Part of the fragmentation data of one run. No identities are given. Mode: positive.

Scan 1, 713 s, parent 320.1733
100.0488 = 100
101.0480 = 15
128.9408 = 25
131.9895 = 17
145.0052 = 21
171.0283 = 11
171.8691 = 11
178.9345 = 15
182.9047 = 50
200.9183 = 11

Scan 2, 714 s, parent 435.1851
136.0612 = 44
174.0910 = 17
234.9277 = 26
239.1017 = 14
253.0881 = 22
269.1017 = 15
283.1191 = 100
284.1266 = 45
285.1344 = 26
299.1086 = 21

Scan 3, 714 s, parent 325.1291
100.0500 = 28
114.9941 = 39
123.0770 = 22
177.9084 = 22
196.9592 = 39
202.9088 = 100
204.9105 = 24
220.9194 = 72
244.8725 = 15
270.8669 = 23

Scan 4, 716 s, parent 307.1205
133.0617 = 23
133.9995 = 24
144.9163 = 26
161.0609 = 52
174.0324 = 35
189.0552 = 46
202.0279 = 100
217.0499 = 96
218.0514 = 29
229.0493 = 25

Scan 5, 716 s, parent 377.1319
136.0496 = 84
166.0980 = 22
166.9819 = 28
255.1231 = 53
256.1088 = 41
269.1125 = 24
283.1194 = 53
284.1266 = 100
312.1586 = 24
331.0862 = 26

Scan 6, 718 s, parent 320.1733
100.0483 = 96
104.9283 = 39
104.9924 = 39
141.9081 = 48
143.0301 = 27
154.9569 = 44
172.9321 = 35
182.9106 = 70
196.9719 = 38
200.9242 = 100

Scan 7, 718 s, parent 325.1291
103.0778 = 18
119.0503 = 30
124.0739 = 17
149.0278 = 18
160.8910 = 25
160.9588 = 30
184.8962 = 27
186.0024 = 42
202.9089 = 100
220.9120 = 23

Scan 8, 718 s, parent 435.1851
109.9457 = 42
136.0598 = 30
137.0626 = 25
202.8965 = 19
210.0535 = 27
225.1111 = 43
243.0892 = 22
255.1326 = 51
261.0268 = 19
283.1218 = 100

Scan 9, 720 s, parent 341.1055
122.0626 = 20
150.9506 = 13
155.8869 = 18
160.9588 = 15
184.8986 = 18
196.8671 = 19
202.9118 = 92
215.8679 = 14
220.9212 = 100
244.8681 = 18

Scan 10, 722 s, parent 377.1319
136.0517 = 32
175.0845 = 18
215.0965 = 22
227.0929 = 26
255.1251 = 40
256.0981 = 56
283.1111 = 22
284.1295 = 100
285.1233 = 21
312.1603 = 39

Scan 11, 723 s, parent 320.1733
100.0475 = 92
125.0705 = 16
129.0765 = 23
140.9093 = 19
140.9615 = 100
182.9064 = 66
184.8907 = 17
184.9571 = 41
186.9126 = 16
246.0556 = 16

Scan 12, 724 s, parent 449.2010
126.1295 = 11
211.0768 = 22
217.0494 = 32
249.8197 = 22
283.1212 = 100
284.1234 = 13
286.7969 = 13
312.1680 = 20
360.1277 = 14
361.1316 = 28

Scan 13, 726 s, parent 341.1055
107.0823 = 46
140.9109 = 29
150.9101 = 43
152.9222 = 49
176.8841 = 54
178.9516 = 51
190.9382 = 50
202.9123 = 95
220.9157 = 100
246.8519 = 30

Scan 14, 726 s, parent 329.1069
101.0214 = 34
109.0665 = 92
112.8964 = 40
116.0424 = 41
127.0255 = 100
127.8725 = 30
128.8738 = 38
140.9148 = 44
242.8874 = 33
284.1227 = 29

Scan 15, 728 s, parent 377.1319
136.0512 = 54
166.0991 = 51
213.0747 = 24
239.0906 = 29
255.1230 = 55
256.1011 = 66
283.1227 = 44
284.1276 = 100
298.1370 = 30
312.1540 = 43

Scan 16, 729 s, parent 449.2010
136.0527 = 5
166.0964 = 8
254.0865 = 13
255.1230 = 15
256.1241 = 5
283.1215 = 100
284.1284 = 21
299.1151 = 11
311.1513 = 22
312.1625 = 15

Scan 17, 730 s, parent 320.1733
100.0474 = 100
101.0532 = 24
103.9426 = 66
120.9587 = 30
125.0555 = 60
134.0363 = 32
151.9090 = 23
182.9129 = 24
184.8972 = 25
202.9139 = 64

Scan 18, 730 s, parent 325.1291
125.8781 = 15
153.0946 = 30
171.9122 = 31
184.9088 = 42
188.9290 = 15
202.9117 = 100
220.9233 = 50
224.8923 = 31
244.8734 = 14
262.8761 = 33

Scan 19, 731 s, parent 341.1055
140.9088 = 11
170.9877 = 9
175.1230 = 6
198.9356 = 8
202.9065 = 100
220.9244 = 50
222.8727 = 19
231.1136 = 12
280.1313 = 11
282.8379 = 8

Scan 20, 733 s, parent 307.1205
105.0682 = 27
118.0438 = 16
133.0673 = 25
134.0008 = 16
146.0382 = 39
161.0588 = 62
174.0287 = 35
189.0582 = 19
202.0270 = 79
217.0495 = 100

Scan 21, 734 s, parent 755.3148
217.0419 = 15
285.1459 = 7
289.1070 = 12
305.1021 = 9
312.1640 = 6
313.1576 = 6
349.0913 = 8
392.1402 = 11
449.1925 = 100
513.6057 = 6

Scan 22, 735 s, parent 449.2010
254.0820 = 16
255.1236 = 12
282.1135 = 7
283.1221 = 100
284.1258 = 19
285.1364 = 5
299.1174 = 12
311.1530 = 16
312.1604 = 15
331.0898 = 7

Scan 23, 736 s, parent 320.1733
100.0480 = 44
103.0331 = 51
119.0431 = 49
165.0019 = 44
172.9323 = 52
195.0720 = 34
202.9114 = 100
203.0342 = 41
224.9478 = 81
260.8918 = 48

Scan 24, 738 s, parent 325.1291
105.0533 = 27
133.0687 = 20
138.9592 = 15
150.9594 = 21
157.1063 = 16
172.9679 = 16
184.8992 = 33
202.9137 = 100
220.8918 = 22
244.8911 = 18

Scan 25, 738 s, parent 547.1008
283.1229 = 61
311.1722 = 47
325.1725 = 41
347.0665 = 57
359.0591 = 45
360.9687 = 44
362.7881 = 43
387.0780 = 48
449.2000 = 75
509.0993 = 100

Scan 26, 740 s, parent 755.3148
217.0483 = 8
283.1215 = 7
289.1086 = 17
307.1288 = 10
311.1593 = 11
312.1629 = 8
392.1350 = 9
406.1567 = 7
418.1461 = 10
449.2010 = 100

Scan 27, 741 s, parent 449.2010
254.0820 = 13
255.1239 = 12
282.1167 = 6
283.1211 = 100
284.1250 = 17
285.1347 = 7
299.1158 = 13
311.1531 = 16
312.1616 = 21
331.0891 = 7

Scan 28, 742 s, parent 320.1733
100.0435 = 49
102.9492 = 81
110.9707 = 82
112.9717 = 58
125.0591 = 56
140.9082 = 67
142.0212 = 48
143.9150 = 87
184.0359 = 62
202.9031 = 100

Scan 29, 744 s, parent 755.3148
271.0865 = 5
311.1484 = 4
313.1742 = 11
418.1574 = 10
449.1974 = 100
450.5172 = 4

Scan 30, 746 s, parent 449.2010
254.0835 = 13
255.1239 = 16
282.1099 = 5
283.1218 = 100
284.1273 = 17
285.1358 = 5
299.1144 = 13
311.1527 = 20
312.1594 = 17
331.0877 = 8

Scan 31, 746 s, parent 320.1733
100.0482 = 70
115.0300 = 100
149.0779 = 31
152.9108 = 28
164.8278 = 17
172.0890 = 40
188.9084 = 21
200.0196 = 29
202.9138 = 28
256.0983 = 55

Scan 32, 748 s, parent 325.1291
115.0406 = 33
127.8763 = 21
160.9010 = 36
162.9215 = 54
170.8728 = 31
190.9247 = 25
192.9916 = 27
194.8724 = 79
202.9092 = 100
220.9170 = 91

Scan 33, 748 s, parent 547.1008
283.1197 = 58
311.1540 = 100
347.0641 = 50
349.0575 = 27
362.1513 = 39
392.1346 = 24
449.2008 = 22
509.1010 = 25
510.1097 = 22
511.1165 = 43

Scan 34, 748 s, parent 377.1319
120.0508 = 62
136.0498 = 33
192.0909 = 40
232.8656 = 40
255.1259 = 32
271.8533 = 37
283.1248 = 52
284.1335 = 100
285.1381 = 33
312.1598 = 74

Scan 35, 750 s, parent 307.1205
118.0424 = 72
133.0671 = 22
146.0353 = 40
161.0628 = 58
174.0315 = 16
189.0520 = 28
202.0284 = 45
202.9103 = 19
217.0522 = 100
218.0526 = 17

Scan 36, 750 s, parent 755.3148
139.0285 = 9
289.1004 = 20
290.1101 = 9
307.1213 = 9
311.1443 = 17
392.1342 = 12
418.1526 = 15
449.1996 = 100
450.1853 = 9
745.1337 = 38

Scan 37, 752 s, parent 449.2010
254.0798 = 13
255.1279 = 12
269.1237 = 6
282.1122 = 8
283.1212 = 100
284.1251 = 31
285.1322 = 8
299.1154 = 11
311.1501 = 17
312.1600 = 24

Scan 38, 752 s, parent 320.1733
100.0469 = 100
112.9801 = 38
122.9403 = 22
140.9576 = 62
156.9653 = 18
182.9152 = 15
202.9028 = 38
214.0565 = 29
216.9252 = 20
220.9214 = 20

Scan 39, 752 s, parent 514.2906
100.0460 = 100
117.0527 = 18
123.0779 = 17
133.0860 = 26
267.0856 = 29
280.7412 = 24
306.0986 = 14
307.1013 = 22
313.8819 = 20
427.3007 = 19

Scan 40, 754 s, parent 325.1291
107.0801 = 19
116.9688 = 13
126.8774 = 16
148.9688 = 12
160.9118 = 12
165.0215 = 10
184.8997 = 25
184.9283 = 17
202.9073 = 100
220.9214 = 31

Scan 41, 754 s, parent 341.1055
120.9562 = 25
138.9803 = 17
146.9502 = 14
168.1004 = 25
180.9142 = 31
202.9150 = 100
218.8586 = 17
220.9172 = 44
224.8718 = 23
253.8498 = 20

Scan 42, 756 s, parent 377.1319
136.0461 = 58
213.1267 = 54
220.9243 = 90
224.8788 = 58
255.1351 = 91
262.8682 = 59
278.8317 = 100
283.1165 = 83
284.1285 = 98
285.1233 = 85

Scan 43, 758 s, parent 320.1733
100.0470 = 100
105.9518 = 11
107.0496 = 26
139.9580 = 24
142.9417 = 11
149.0199 = 19
184.8914 = 20
184.9290 = 13
202.9087 = 30
210.8670 = 18

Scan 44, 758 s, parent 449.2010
240.1127 = 8
254.0765 = 14
255.1192 = 18
267.1244 = 20
283.1205 = 100
284.1259 = 21
299.1112 = 15
311.1536 = 20
312.1605 = 19
313.1605 = 11

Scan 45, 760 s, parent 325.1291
129.0685 = 20
138.9388 = 15
140.9142 = 18
160.9567 = 17
172.9593 = 18
178.8889 = 38
202.9110 = 100
213.9862 = 21
220.9196 = 53
306.0628 = 13

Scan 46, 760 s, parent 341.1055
104.9567 = 38
139.9112 = 19
186.9566 = 37
188.9262 = 19
200.9175 = 24
202.0264 = 29
202.9087 = 100
204.9031 = 17
219.8746 = 22
220.9119 = 31

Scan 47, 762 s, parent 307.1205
103.0551 = 10
118.0422 = 9
133.0645 = 33
134.0004 = 12
146.0381 = 19
161.0588 = 36
174.0365 = 7
189.0584 = 15
202.0267 = 52
217.0510 = 100

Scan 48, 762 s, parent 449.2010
155.0126 = 34
225.0724 = 53
255.1181 = 32
282.1133 = 32
283.1182 = 100
284.1272 = 67
299.1165 = 54
310.1295 = 30
311.1603 = 54
331.0844 = 39

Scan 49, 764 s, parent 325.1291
128.9326 = 24
140.9097 = 19
141.0343 = 30
169.8763 = 33
202.9076 = 100
209.8469 = 38
214.8625 = 20
220.9181 = 74
246.8744 = 35
262.8817 = 50

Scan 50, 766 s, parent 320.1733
105.0705 = 23
120.9550 = 21
126.9364 = 20
138.9813 = 57
176.0741 = 20
182.9088 = 32
186.9183 = 24
188.9264 = 36
202.9097 = 100
204.0316 = 24

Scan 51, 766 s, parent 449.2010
149.0650 = 61
217.0456 = 30
240.1032 = 31
253.0820 = 39
283.1222 = 100
284.1482 = 51
288.8563 = 40
300.9172 = 35
311.1503 = 61
312.1615 = 37

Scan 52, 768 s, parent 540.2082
201.0699 = 18
278.1168 = 19
283.1190 = 68
284.1296 = 30
311.1577 = 51
312.1582 = 100
331.0843 = 28
361.1255 = 14
377.1362 = 17
419.1508 = 21

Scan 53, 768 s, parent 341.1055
100.9309 = 19
124.9346 = 15
128.0263 = 19
168.9258 = 13
192.8581 = 14
202.9130 = 100
203.9100 = 12
204.9258 = 14
220.9140 = 18
320.8686 = 12

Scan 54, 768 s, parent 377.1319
120.0542 = 35
137.0547 = 79
177.0282 = 31
182.9119 = 43
198.8814 = 100
232.8690 = 29
241.1133 = 35
255.1279 = 49
284.1290 = 32
312.1455 = 26

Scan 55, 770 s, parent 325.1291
112.8759 = 21
123.0792 = 54
166.9594 = 25
180.9281 = 47
184.8956 = 33
194.9068 = 53
202.9117 = 100
204.8882 = 23
220.8863 = 50
220.9216 = 47

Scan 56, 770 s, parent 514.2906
100.0486 = 100
220.9649 = 28
228.1301 = 31
270.9272 = 32
279.0965 = 37
286.8369 = 30
293.0796 = 32
293.1260 = 23
314.9600 = 45
434.9348 = 45

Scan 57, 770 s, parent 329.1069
120.9610 = 47
121.0778 = 100
140.9189 = 71
156.8986 = 50
162.9066 = 44
187.9194 = 99
199.1293 = 55
224.8775 = 53
303.8645 = 45
314.2180 = 49

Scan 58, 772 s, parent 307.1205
105.0669 = 21
133.0676 = 54
146.0370 = 38
161.0613 = 75
162.0695 = 25
189.0545 = 33
202.0276 = 76
202.9084 = 19
217.0511 = 100
218.0555 = 24

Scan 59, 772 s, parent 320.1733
100.0475 = 48
128.9415 = 100
149.0182 = 52
160.9221 = 45
200.8843 = 50
202.9090 = 43
211.9193 = 30
216.9270 = 53
220.9215 = 46
228.8760 = 36

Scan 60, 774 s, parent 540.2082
212.0410 = 22
269.1526 = 19
283.1251 = 100
284.1162 = 59
311.1512 = 62
312.1593 = 65
313.1566 = 25
360.1172 = 44
377.1284 = 25
418.1529 = 30

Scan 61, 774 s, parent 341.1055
121.0941 = 24
148.9694 = 27
193.1219 = 60
202.9090 = 51
220.8659 = 28
220.9198 = 100
221.8719 = 27
222.9164 = 29
242.8838 = 23
301.0024 = 36

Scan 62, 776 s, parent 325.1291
134.8932 = 30
138.9589 = 18
181.0372 = 21
191.8825 = 23
202.9109 = 100
204.8911 = 31
220.9169 = 22
222.9239 = 14
244.8860 = 24
292.8473 = 22

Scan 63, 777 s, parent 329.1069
110.9594 = 39
140.9229 = 58
148.9588 = 49
152.9083 = 76
166.9218 = 49
170.0237 = 37
183.0250 = 52
184.9149 = 100
192.9558 = 63
264.8654 = 46

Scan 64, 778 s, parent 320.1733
100.0487 = 45
101.0573 = 16
121.0893 = 15
140.9560 = 65
146.9645 = 29
148.9686 = 15
149.0244 = 17
156.8843 = 51
161.0619 = 14
202.9095 = 100

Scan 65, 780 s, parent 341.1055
120.0400 = 21
121.0218 = 37
159.0261 = 22
164.9958 = 17
180.9273 = 22
181.9325 = 50
202.9111 = 100
220.9278 = 22
223.9365 = 25
250.9686 = 37

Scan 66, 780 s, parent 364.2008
142.9245 = 32
146.1118 = 43
156.8886 = 60
178.9680 = 71
200.9205 = 56
202.9080 = 100
220.8732 = 33
220.9216 = 73
227.8709 = 41
262.8824 = 34

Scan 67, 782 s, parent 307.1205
103.0567 = 16
133.0666 = 31
134.0004 = 13
146.0367 = 24
161.0596 = 50
174.0308 = 26
189.0516 = 29
202.0283 = 53
217.0498 = 100
218.0546 = 33

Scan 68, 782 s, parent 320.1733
100.0431 = 33
106.0696 = 23
112.9663 = 20
116.0632 = 24
131.9518 = 25
151.9025 = 19
157.8959 = 22
177.0528 = 35
202.9073 = 100
214.8703 = 26

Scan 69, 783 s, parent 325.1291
147.0253 = 15
154.9893 = 22
171.8654 = 17
178.8715 = 20
178.9578 = 14
181.8703 = 15
188.9222 = 12
202.9094 = 100
203.0398 = 12
220.9188 = 29

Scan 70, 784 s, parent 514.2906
128.0981 = 24
129.0998 = 38
163.9920 = 80
244.9780 = 73
301.0774 = 32
314.8113 = 100
335.8132 = 40
339.2020 = 84
368.8157 = 29
369.8037 = 55

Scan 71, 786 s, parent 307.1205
114.9639 = 12
118.0419 = 14
133.0642 = 14
146.0363 = 35
161.0589 = 49
174.0332 = 14
189.0545 = 29
202.0259 = 42
217.0522 = 100
218.0549 = 19

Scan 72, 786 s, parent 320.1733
106.0000 = 43
120.9909 = 70
124.0639 = 66
144.9163 = 69
149.0363 = 48
172.9286 = 70
179.0663 = 61
196.9631 = 59
202.9074 = 100
242.8913 = 42

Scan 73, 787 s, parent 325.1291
118.9213 = 22
138.9664 = 33
147.9250 = 16
154.9667 = 27
160.9582 = 38
171.8674 = 28
184.8908 = 72
202.9093 = 100
217.0773 = 27
220.9260 = 71

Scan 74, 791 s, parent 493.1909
188.8882 = 30
214.0796 = 28
283.1273 = 100
311.1545 = 65
312.1552 = 50
320.7755 = 31
330.8759 = 40
331.0862 = 42
366.0945 = 50
409.0565 = 53

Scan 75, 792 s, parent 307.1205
118.0426 = 24
133.0636 = 21
146.0365 = 17
161.0600 = 69
174.0293 = 14
189.0577 = 40
199.0431 = 15
202.0273 = 47
203.0239 = 14
217.0513 = 100

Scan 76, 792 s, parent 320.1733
100.0504 = 100
125.0629 = 24
128.9388 = 46
130.9518 = 23
144.0655 = 41
184.9143 = 23
201.0375 = 33
202.9099 = 44
217.0490 = 22
228.8843 = 25

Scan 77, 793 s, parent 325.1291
113.9669 = 25
116.9808 = 29
156.9111 = 25
164.9521 = 20
168.9664 = 21
171.8627 = 20
181.9125 = 24
184.8972 = 23
202.9045 = 100
220.9107 = 24

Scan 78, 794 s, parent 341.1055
101.0476 = 17
118.0844 = 10
118.9177 = 11
128.9674 = 20
138.0019 = 12
147.9427 = 10
160.9658 = 13
175.9267 = 11
202.9131 = 100
218.9387 = 25

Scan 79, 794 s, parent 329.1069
112.8994 = 55
112.9631 = 100
128.8713 = 39
166.9583 = 56
176.9531 = 56
181.0698 = 45
190.9244 = 50
197.0755 = 78
201.8613 = 41
206.9822 = 81

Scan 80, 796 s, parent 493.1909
269.1333 = 16
283.1226 = 100
284.1264 = 42
299.1247 = 16
311.1527 = 51
312.1553 = 35
333.8888 = 16
358.8282 = 18
365.0957 = 18
377.1324 = 22

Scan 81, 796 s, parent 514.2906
127.0751 = 65
136.0610 = 60
148.0353 = 59
194.0285 = 73
260.9178 = 42
269.0621 = 68
354.0331 = 40
389.8554 = 100
392.8156 = 52
416.7834 = 74

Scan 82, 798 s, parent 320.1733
100.0492 = 100
104.9914 = 25
109.0845 = 40
110.0770 = 36
143.9122 = 20
182.9155 = 15
201.9218 = 18
202.9053 = 55
220.9163 = 49
241.0405 = 18

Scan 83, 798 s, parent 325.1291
124.9592 = 27
144.9398 = 17
146.9677 = 14
162.9202 = 15
164.9306 = 15
172.9330 = 19
194.8690 = 20
202.9063 = 100
220.9170 = 25
246.8867 = 25

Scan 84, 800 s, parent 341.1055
157.0059 = 34
157.0623 = 39
164.9247 = 47
174.8700 = 29
183.0573 = 56
202.9148 = 100
204.9851 = 37
214.1290 = 29
242.8950 = 48
251.9906 = 26

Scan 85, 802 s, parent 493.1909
213.0497 = 14
229.1360 = 12
245.0809 = 11
283.1233 = 100
284.1233 = 51
294.1357 = 11
297.1225 = 14
312.1619 = 62
313.1717 = 12
341.8583 = 18

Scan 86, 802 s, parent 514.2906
100.0437 = 100
248.8734 = 33
259.8364 = 78
269.1174 = 65
317.0467 = 32
349.1802 = 31
349.2443 = 37
418.8317 = 43
420.7918 = 77
447.2158 = 23

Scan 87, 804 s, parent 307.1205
118.0426 = 32
133.0673 = 57
146.0373 = 51
161.0607 = 91
174.0310 = 27
189.0548 = 51
202.0272 = 53
202.9113 = 15
217.0484 = 100
218.0569 = 15

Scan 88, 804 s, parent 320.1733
100.0450 = 61
106.0390 = 41
112.0750 = 63
149.0562 = 49
183.0166 = 45
184.9003 = 86
186.9148 = 100
190.9451 = 63
198.8851 = 36
202.9060 = 64

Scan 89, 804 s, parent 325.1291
127.8756 = 34
132.9492 = 30
144.9333 = 55
160.9597 = 20
184.8966 = 32
188.9266 = 15
202.9131 = 100
220.9264 = 53
232.8987 = 17
271.9217 = 15

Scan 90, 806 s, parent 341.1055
107.0462 = 34
127.0301 = 59
154.9279 = 31
162.9255 = 29
200.9222 = 34
202.9066 = 100
208.8763 = 97
220.9161 = 29
222.8620 = 30
324.1619 = 38

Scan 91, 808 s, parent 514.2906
100.0508 = 100
158.0491 = 64
186.9634 = 56
213.9176 = 40
232.0872 = 41
267.0860 = 52
290.8593 = 55
349.8026 = 51
367.8223 = 42
369.8099 = 59

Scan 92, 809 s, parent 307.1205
118.0431 = 31
133.0655 = 28
146.0368 = 17
161.0592 = 42
174.0306 = 23
189.0569 = 29
202.0267 = 55
203.0287 = 20
217.0506 = 100
218.0554 = 18

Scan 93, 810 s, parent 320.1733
100.0462 = 91
103.9508 = 46
112.9642 = 100
122.9384 = 73
130.9738 = 52
139.0422 = 69
160.9084 = 78
184.8989 = 70
206.0622 = 50
220.9123 = 48

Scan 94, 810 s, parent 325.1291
102.9595 = 24
146.9272 = 26
151.9160 = 42
159.1124 = 15
196.8627 = 18
202.9087 = 100
220.9237 = 62
224.8785 = 18
232.8916 = 28
262.8927 = 16

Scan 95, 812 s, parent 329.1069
102.9585 = 100
102.9940 = 59
120.9535 = 37
139.9213 = 86
146.9374 = 51
166.8793 = 74
166.9213 = 69
191.9290 = 34
213.8672 = 71
242.8843 = 53

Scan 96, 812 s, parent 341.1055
126.9811 = 35
143.9731 = 21
149.0107 = 28
160.9096 = 33
170.9067 = 18
184.9014 = 46
201.8918 = 44
202.9069 = 100
218.8187 = 19
220.9169 = 26

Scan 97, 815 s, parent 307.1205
118.0420 = 36
133.0659 = 23
134.0009 = 13
146.0367 = 33
161.0614 = 51
162.0655 = 12
174.0349 = 19
189.0553 = 28
202.0286 = 50
217.0509 = 100

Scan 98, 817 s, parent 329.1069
138.9662 = 43
140.9121 = 69
149.0987 = 51
152.0564 = 36
157.9682 = 51
182.1248 = 54
183.9068 = 100
201.8809 = 38
224.8748 = 44
242.8847 = 53

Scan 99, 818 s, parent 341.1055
104.9938 = 10
140.9423 = 16
151.0195 = 11
154.8819 = 18
162.1088 = 17
184.9023 = 13
187.9331 = 10
202.9080 = 100
220.9199 = 33
242.8930 = 13

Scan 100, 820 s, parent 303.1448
102.0078 = 41
121.0614 = 41
128.8791 = 29
140.9670 = 34
146.8623 = 35
153.9156 = 100
163.9728 = 38
164.9550 = 25
176.9062 = 29
256.8282 = 35

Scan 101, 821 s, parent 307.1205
103.0545 = 13
118.0419 = 40
134.0710 = 12
146.0379 = 22
161.0593 = 32
174.0300 = 37
189.0559 = 26
202.0282 = 43
202.9102 = 27
217.0494 = 100

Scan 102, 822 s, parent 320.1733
100.0455 = 100
101.0559 = 67
125.0687 = 62
164.9576 = 23
171.8723 = 32
184.9001 = 35
197.0543 = 54
202.9053 = 71
220.9374 = 31
233.0555 = 75

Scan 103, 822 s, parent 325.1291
140.9095 = 25
151.0948 = 93
161.0942 = 50
162.9267 = 79
164.0343 = 27
184.8951 = 23
202.9057 = 100
204.9124 = 25
215.8514 = 29
220.9172 = 36

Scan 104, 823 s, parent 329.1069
101.9471 = 53
112.9674 = 73
139.0040 = 100
140.9099 = 91
143.9207 = 99
152.8980 = 79
157.8669 = 100
177.1007 = 40
185.9058 = 83
214.8592 = 92

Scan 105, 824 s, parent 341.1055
106.0817 = 24
123.0477 = 19
160.9358 = 29
177.8761 = 25
188.9195 = 80
202.9097 = 100
220.9180 = 30
228.9224 = 19
244.8732 = 18
249.9933 = 19

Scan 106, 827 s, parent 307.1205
118.0433 = 28
133.0654 = 69
146.0379 = 37
161.0590 = 42
189.0540 = 43
202.0277 = 65
202.9075 = 21
203.0300 = 18
217.0505 = 100
218.0539 = 25

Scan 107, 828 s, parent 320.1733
100.0448 = 37
113.9001 = 91
143.9216 = 34
164.9278 = 100
200.9213 = 38
202.0202 = 35
203.0340 = 46
220.8856 = 30
220.9222 = 35
266.8808 = 38

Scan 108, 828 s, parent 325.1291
107.0460 = 18
126.8743 = 15
128.9583 = 13
156.8627 = 12
159.9082 = 17
160.8994 = 18
184.8937 = 13
202.9133 = 100
220.8790 = 28
220.9186 = 33

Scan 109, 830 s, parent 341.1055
124.9365 = 11
126.8807 = 10
130.9750 = 11
138.9971 = 25
162.9052 = 20
186.9130 = 10
194.8700 = 12
202.9067 = 100
213.8842 = 16
220.9184 = 27

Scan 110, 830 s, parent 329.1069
128.9142 = 50
140.9169 = 38
156.8923 = 100
166.9235 = 33
173.8628 = 59
198.8935 = 63
206.9252 = 56
244.8826 = 98
262.9019 = 40
265.7509 = 30

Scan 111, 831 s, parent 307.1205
103.0564 = 12
118.0423 = 29
133.0644 = 26
146.0368 = 16
161.0597 = 66
174.0403 = 13
189.0554 = 30
202.0302 = 28
217.0502 = 100
218.0591 = 11

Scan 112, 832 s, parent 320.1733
100.0482 = 100
101.0576 = 34
114.9591 = 35
118.9182 = 35
134.9183 = 55
136.0632 = 81
137.9751 = 36
176.9537 = 27
202.9061 = 77
224.0839 = 37

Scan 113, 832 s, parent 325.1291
130.9561 = 37
134.9617 = 15
136.0597 = 14
138.9152 = 14
139.9097 = 31
152.9062 = 19
170.0862 = 39
181.9069 = 15
202.9084 = 100
220.9234 = 25

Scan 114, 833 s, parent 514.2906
100.0502 = 100
101.0371 = 15
117.0503 = 19
117.8525 = 14
135.0512 = 17
285.1179 = 16
305.0208 = 18
346.8355 = 13
369.8023 = 13
390.8224 = 23

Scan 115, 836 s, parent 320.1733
100.0453 = 81
118.0408 = 39
134.0698 = 34
140.9563 = 43
171.0611 = 58
196.9636 = 56
198.9402 = 28
199.9283 = 28
202.9144 = 100
217.0547 = 32

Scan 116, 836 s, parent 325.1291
116.9965 = 11
140.9532 = 11
151.0083 = 20
171.8582 = 20
182.9068 = 19
199.8668 = 11
202.9087 = 100
205.8826 = 11
219.0685 = 11
220.9195 = 33

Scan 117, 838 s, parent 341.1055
124.0100 = 39
148.1193 = 52
148.9279 = 55
178.0743 = 46
196.9609 = 42
202.9143 = 100
220.9176 = 42
221.8636 = 65
287.8320 = 68
317.9676 = 46

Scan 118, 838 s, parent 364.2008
112.9791 = 30
121.0507 = 80
134.0135 = 44
134.9439 = 42
162.9505 = 37
170.9338 = 74
200.9130 = 42
202.9090 = 47
220.9201 = 100
249.9227 = 31

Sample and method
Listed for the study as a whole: Human, Rat, Mouse, Monkey
MS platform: 6530 QTOF/MS
Sample: time: 4 h; material: liver microsomes
Dataset: sildenafil citrate in vitro metabolism data at human, rat, mouse, monkey, dog microsome
